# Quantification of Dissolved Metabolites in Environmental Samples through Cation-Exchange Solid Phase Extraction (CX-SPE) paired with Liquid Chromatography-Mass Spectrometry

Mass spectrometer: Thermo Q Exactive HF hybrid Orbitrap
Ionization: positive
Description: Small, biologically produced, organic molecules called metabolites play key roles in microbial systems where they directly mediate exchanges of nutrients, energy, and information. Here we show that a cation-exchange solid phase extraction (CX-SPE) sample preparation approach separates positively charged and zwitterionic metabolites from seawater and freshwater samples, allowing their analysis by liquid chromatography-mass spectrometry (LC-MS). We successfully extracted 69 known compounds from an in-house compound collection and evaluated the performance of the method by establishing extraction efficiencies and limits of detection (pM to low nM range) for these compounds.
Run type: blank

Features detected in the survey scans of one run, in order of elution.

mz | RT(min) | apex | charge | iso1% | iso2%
129.055 | 0.04 | 3.6e4 | - | - | -
97.102 | 0.05 | 8.9e4 | - | - | -
214.907 | 0.05 | 7.7e4 | - | - | -
184.006 | 0.05 | 6.9e4 | - | - | -
111.117 | 0.05 | 5.7e4 | - | - | -
123.117 | 0.05 | 5.6e4 | - | - | -
214.255 | 0.05 | 4.9e4 | - | - | -
170.096 | 0.05 | 3.9e4 | - | - | -
200.038 | 0.05 | 3.7e4 | - | - | -
199.170 | 0.05 | 2.1e4 | - | - | -
213.160 | 0.09 | 4.2e4 | - | - | -
128.071 | 0.10 | 5.1e4 | - | - | -
144.138 | 0.12 | 9.5e4 | - | - | -
76.076 | 0.12 | 8.8e4 | - | - | -
153.102 | 0.12 | 6.4e4 | - | - | -
91.042 | 0.12 | 6.1e4 | - | - | -
82.066 | 0.12 | 4.1e4 | - | - | -
339.264 | 0.13 | 9.5e4 | - | - | -
155.087 | 0.13 | 7.2e4 | - | - | -
103.095 | 0.13 | 4.0e4 | - | - | -
101.079 | 0.13 | 3.3e4 | - | - | -
154.990 | 0.15 | 8.6e4 | - | - | -
272.143 | 0.15 | 7.3e4 | - | - | -
533.350 | 0.15 | 6.3e4 | - | - | -
394.189 | 0.15 | 6.1e4 | - | - | -
256.133 | 0.15 | 5.3e4 | - | - | -
252.138 | 0.15 | 5.1e4 | - | - | -
336.180 | 0.15 | 5.0e4 | - | - | -
358.234 | 0.15 | 4.3e4 | - | - | -
244.133 | 0.15 | 3.1e4 | - | - | -
282.030 | 0.17 | 8.4e4 | - | - | -
297.160 | 0.17 | 3.5e4 | - | - | -
262.144 | 0.17 | 2.7e4 | - | - | -
94.046 | 0.17 | 2.3e4 | - | - | -
352.260 | 0.17 | 2.3e4 | - | - | -
106.066 | 0.17 | 1.9e4 | - | - | -
371.229 | 0.18 | 3.0e4 | - | - | -
180.160 | 0.18 | 2.9e4 | - | - | -
105.074 | 0.18 | 2.6e4 | - | - | -
394.234 | 0.18 | 2.2e4 | - | - | -
318.300 | 0.18 | 2.2e4 | - | - | -
433.255 | 0.18 | 2.1e4 | - | - | -
217.107 | 0.18 | 1.7e4 | - | - | -
398.125 | 0.20 | 5.9e4 | - | - | -
323.057 | 0.20 | 4.7e4 | - | - | -
245.079 | 0.20 | 2.4e4 | - | - | -
279.159 | 0.20 | 2.3e4 | - | - | -
240.142 | 0.20 | 2.0e4 | - | - | -
442.275 | 0.22 | 6.1e4 | - | - | -
126.078 | 0.22 | 4.2e4 | - | - | -
108.081 | 0.22 | 3.8e4 | - | - | -
371.327 | 0.22 | 2.0e4 | - | - | -
512.504 | 0.23 | 2.6e4 | - | - | -
181.097 | 0.23 | 2.0e4 | - | - | -
493.327 | 0.23 | 1.9e4 | - | - | -
439.211 | 0.23 | 1.7e4 | - | - | -
90.011 | 0.25 | 5.5e4 | - | - | -
398.994 | 0.25 | 1.9e4 | - | - | -
210.185 | 0.25 | 1.7e4 | - | - | -
85.051 | 0.25 | 1.5e4 | - | - | -
247.166 | 0.25 | 1.5e4 | - | - | -
119.090 | 0.25 | 1.4e4 | - | - | -
355.103 | 0.26 | 4.6e4 | - | - | -
134.097 | 0.26 | 3.9e4 | - | - | -
179.064 | 0.26 | 3.0e4 | - | - | -
339.621 | 0.26 | 2.6e4 | - | - | -
319.055 | 0.28 | 2.6e4 | - | - | -
372.961 | 0.28 | 2.3e4 | - | - | -
127.062 | 0.28 | 2.0e4 | - | - | -
166.975 | 0.30 | 6.9e4 | - | - | -
144.928 | 0.30 | 3.8e4 | - | - | -
141.113 | 0.30 | 1.9e4 | - | - | -
227.183 | 0.30 | 1.7e4 | - | - | -
88.051 | 0.31 | 7.7e4 | - | - | -
294.952 | 0.31 | 6.4e4 | - | - | -
92.008 | 0.31 | 2.6e4 | - | - | -
211.294 | 0.31 | 2.0e4 | - | - | -
298.176 | 0.33 | 2.8e4 | - | - | -
130.065 | 0.33 | 2.6e4 | - | - | -
179.118 | 0.33 | 2.2e4 | - | - | -
150.091 | 0.33 | 2.1e4 | - | - | -
158.118 | 0.33 | 2.0e4 | - | - | -
399.347 | 0.33 | 1.9e4 | - | - | -
182.191 | 0.33 | 1.9e4 | - | - | -
252.025 | 0.33 | 1.8e4 | - | - | -
78.956 | 0.34 | 2.6e4 | - | - | -
89.060 | 0.34 | 1.8e4 | - | - | -
137.082 | 0.36 | 2.7e4 | - | - | -
149.117 | 0.36 | 1.8e4 | - | - | -
398.994 | 0.38 | 2.4e4 | - | - | -
354.337 | 0.38 | 1.9e4 | - | - | -
144.081 | 0.39 | 4.2e4 | - | - | -
310.036 | 0.39 | 2.6e4 | - | - | -
101.060 | 0.39 | 2.5e4 | - | - | -
314.018 | 0.39 | 2.4e4 | - | - | -
166.086 | 0.39 | 2.2e4 | - | - | -
224.128 | 0.39 | 1.8e4 | - | - | -
177.113 | 0.39 | 1.7e4 | - | - | -
127.062 | 0.39 | 1.7e4 | - | - | -
121.076 | 0.39 | 1.6e4 | - | - | -
